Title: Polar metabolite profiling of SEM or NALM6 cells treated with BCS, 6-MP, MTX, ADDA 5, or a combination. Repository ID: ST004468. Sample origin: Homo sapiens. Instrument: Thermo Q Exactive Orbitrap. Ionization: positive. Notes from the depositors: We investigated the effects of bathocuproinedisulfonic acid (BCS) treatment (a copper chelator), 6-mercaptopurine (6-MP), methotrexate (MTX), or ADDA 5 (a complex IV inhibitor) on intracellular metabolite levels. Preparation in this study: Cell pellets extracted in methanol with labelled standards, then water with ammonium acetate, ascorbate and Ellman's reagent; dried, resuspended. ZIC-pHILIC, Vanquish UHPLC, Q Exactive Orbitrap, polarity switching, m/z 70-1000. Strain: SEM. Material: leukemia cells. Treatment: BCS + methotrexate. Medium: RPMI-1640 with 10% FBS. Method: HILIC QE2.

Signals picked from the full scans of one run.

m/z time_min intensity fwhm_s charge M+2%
140.082 0.09 5.3e6 6 - -
122.071 0.09 5.3e6 8 - -
103.087 0.09 4.1e6 8 - -
126.103 0.12 3.3e6 18 - -
125.090 0.14 1.5e7 14 - -
81.045 0.14 7.2e6 11 - -
123.079 0.14 6.4e6 11 - -
101.071 0.19 8.2e6 12 - -
83.060 0.19 6.3e6 11 - -
122.071 0.19 3.7e6 12 - -
99.055 0.19 2.8e6 8 - -
85.040 0.22 3.3e6 11 - -
139.074 0.22 2.5e6 11 - -
85.076 0.29 1.3e7 6 - -
125.090 0.29 1.0e7 5 - -
124.087 0.42 2.3e8 100 - -
103.087 0.42 3.0e6 8 - -
110.071 0.42 2.8e6 9 - -
97.076 0.42 2.5e6 6 - -
128.118 0.42 2.2e6 8 - -
85.076 0.44 2.9e7 6 1 -
101.071 0.44 1.3e7 8 - -
140.082 0.44 8.6e6 18 - -
126.102 0.44 5.2e6 8 - -
87.092 0.44 3.0e6 8 1 -
125.090 0.52 1.4e7 11 - -
98.071 0.55 5.4e7 15 1 -
85.076 0.62 2.7e7 6 - -
103.087 0.62 2.8e6 6 - -
125.090 0.70 1.5e7 42 - -
179.093 0.70 5.6e6 93 - -
98.071 0.72 4.9e7 8 - -
85.076 0.72 2.3e7 6 1 -
101.071 0.72 1.0e7 6 1 -
83.060 0.72 6.3e6 9 - -
111.067 0.72 2.1e6 6 - -
97.076 0.72 1.9e6 6 1 -
192.124 0.85 2.0e6 8 - -
136.087 0.85 1.9e6 42 - -
140.082 0.87 9.7e6 35 - -
122.071 0.87 6.9e6 24 - -
112.087 0.87 4.3e6 11 - -
103.087 0.87 2.4e6 32 - -
125.090 0.95 9.0e6 11 - -
101.071 1.17 1.7e7 12 1 -
140.082 1.17 1.0e7 14 - -
122.071 1.17 7.3e6 21 - -
126.102 1.17 7.3e6 11 1 -
81.045 1.17 6.3e6 23 - -
149.082 1.17 5.9e6 14 1 -
167.093 1.17 5.4e6 99 1 -
142.097 1.17 5.0e6 14 1 -
99.055 1.17 3.7e6 9 - -
123.079 1.17 3.0e6 11 - -
111.092 1.17 2.8e6 33 1 -
153.077 1.17 2.7e6 15 - -
111.067 1.17 2.5e6 9 - -
166.109 1.17 2.3e6 124 - -
139.098 1.17 2.3e6 26 1 -
128.118 1.17 2.2e6 14 - -
107.060 1.17 2.2e6 11 - -
100.063 1.17 2.1e6 21 1 30
113.071 1.17 2.0e6 11 1 -
125.071 1.17 1.9e6 11 1 -
98.071 1.20 5.6e7 18 1 -
112.087 1.20 6.1e6 9 - -
110.071 1.20 3.7e6 11 - -
87.092 1.20 3.2e6 14 1 -
97.076 1.20 3.0e6 14 - -
165.114 1.20 2.6e6 56 - -
85.076 1.30 3.0e7 6 - -
101.071 1.42 1.5e7 5 1 -
140.082 1.42 8.8e6 15 - -
83.060 1.42 7.7e6 12 - -
122.071 1.42 6.3e6 11 - -
142.098 1.42 4.7e6 5 - -
97.076 1.42 2.5e6 6 - -
123.079 1.45 4.0e6 14 - -
128.118 1.45 2.0e6 8 - -
125.090 1.48 7.3e6 11 - -
98.071 1.58 4.9e7 8 - -
111.067 1.58 2.1e6 6 - -
100.063 1.58 2.0e6 6 - -
126.103 1.63 4.1e6 9 - -
136.087 1.63 2.0e6 26 - -
125.082 1.65 3.3e6 30 - -
118.086 1.68 2.2e6 8 - -
85.076 1.75 3.1e7 16 1 -
123.079 1.75 3.7e6 24 - -
163.098 1.75 3.3e6 129 - -
171.149 1.75 2.9e6 440 - -
760.583 1.78 4.0e7 6 1 14
786.599 1.78 2.4e7 4 1 -
810.599 1.78 2.1e7 6 1 26
808.583 1.78 1.8e7 4 1 -
788.614 1.78 1.4e7 6 1 11
784.582 1.78 6.2e6 4 1 -
768.551 1.78 5.9e6 7 1 17
794.604 1.78 5.3e6 4 1 -
796.619 1.78 4.6e6 4 1 17
768.588 1.78 4.6e6 6 1 21
832.584 1.78 4.4e6 6 1 -
834.599 1.78 4.4e6 4 1 -
904.590 1.78 4.4e6 6 1 23
806.568 1.78 4.2e6 4 1 -
790.558 1.78 4.1e6 6 1 21
746.605 1.78 4.0e6 12 - -
836.613 1.78 3.7e6 4 1 -
746.568 1.78 3.3e6 7 1 -
752.556 1.78 2.7e6 6 1 18
856.583 1.78 2.7e6 6 1 -
830.568 1.78 2.5e6 4 1 -
766.536 1.78 2.5e6 6 1 -
902.393 1.78 2.4e6 7 1 -
766.572 1.78 2.3e6 4 1 -
627.534 1.78 2.3e6 7 1 15
774.598 1.78 2.1e6 4 1 -
780.552 1.78 2.0e6 4 - -
724.526 1.78 1.9e6 7 1 20
124.082 1.78 1.9e6 28 - -
858.598 1.78 1.9e6 4 1 -
674.285 1.78 1.9e6 6 - -
782.568 1.80 1.4e7 6 1 -
758.567 1.80 1.1e7 10 1 -
125.090 1.85 1.2e7 9 - -
732.553 1.87 1.6e7 6 1 -
734.567 1.87 5.5e6 10 1 12
184.073 1.87 3.5e6 4 - -
434.312 1.87 2.2e6 4 - -
85.076 1.90 2.9e7 6 - -
376.259 1.90 1.1e7 4 1 -
703.573 1.90 1.0e7 6 1 11
393.285 1.90 9.3e6 6 1 -
442.037 1.90 3.8e6 6 1 -
706.537 1.90 3.7e6 6 1 12
718.573 1.90 2.9e6 6 1 -
474.009 1.90 2.3e6 6 1 -
730.537 1.90 2.0e6 7 1 -
311.185 2.00 2.5e6 13 - -
125.090 2.02 1.6e7 16 - -
761.586 2.02 1.1e7 18 - -
788.614 2.02 7.1e6 19 - -
787.602 2.02 6.6e6 18 - -
81.045 2.02 5.9e6 15 - -
376.259 2.02 5.2e6 10 - -
733.556 2.02 4.9e6 18 - -
123.079 2.02 4.4e6 15 - -
149.060 2.02 4.2e6 15 1 -
784.582 2.02 3.5e6 18 1 -
768.588 2.02 2.6e6 18 - -
794.604 2.02 2.4e6 18 1 -
85.040 2.02 2.2e6 15 - -
184.073 2.02 1.9e6 18 - -
99.055 2.04 3.7e6 15 - -
524.371 2.04 2.1e6 18 - -
111.067 2.04 1.9e6 13 - -
101.071 2.09 1.7e7 15 1 -
140.082 2.09 1.0e7 35 - -
122.071 2.09 9.7e6 21 1 -
83.060 2.09 8.0e6 15 - -
126.103 2.09 7.2e6 26 - -
137.082 2.09 5.3e6 46 - -
142.098 2.09 5.1e6 13 1 -
151.098 2.09 4.9e6 41 1 -
176.071 2.09 4.2e6 13 1 -
138.103 2.09 1.9e6 93 - -
115.050 2.09 1.9e6 9 - -
160.043 2.12 5.8e6 13 1 5
335.105 2.12 5.1e6 13 1 5
119.082 2.17 2.0e6 15 - -
226.180 2.19 1.6e7 9 1 -
348.064 2.19 1.5e7 19 1 4
768.551 2.19 3.1e6 19 1 22
244.191 2.22 5.0e6 10 1 -
459.067 2.24 4.6e6 9 1 7
167.081 2.24 3.5e6 4 - -
112.087 2.29 8.0e6 31 1 -
103.087 2.29 5.5e6 29 - -
110.071 2.29 4.7e6 18 - -
97.076 2.29 3.9e6 7 - -
73.076 2.29 2.5e6 9 - -
212.164 2.29 2.4e6 10 - -
154.097 2.29 2.3e6 38 - -
249.134 2.32 4.7e6 10 1 -
238.082 2.36 2.4e7 7 1 -
124.063 2.36 9.8e6 6 - -
432.085 2.36 4.4e6 7 1 -
137.071 2.36 3.9e6 4 1 -
460.081 2.36 3.1e6 7 1 -
325.103 2.39 1.1e7 7 1 -
192.160 2.39 6.2e6 6 1 -
336.064 2.39 3.4e6 4 - -
151.087 2.39 2.1e6 9 - -
279.097 2.39 2.1e6 7 1 -
178.098 2.39 2.0e6 7 - -
250.118 2.39 1.9e6 7 - -
239.066 2.41 2.5e8 6 1 1
195.077 2.41 3.8e7 6 1 -
133.076 2.41 9.2e6 6 1 2
177.066 2.41 5.4e6 6 1 -
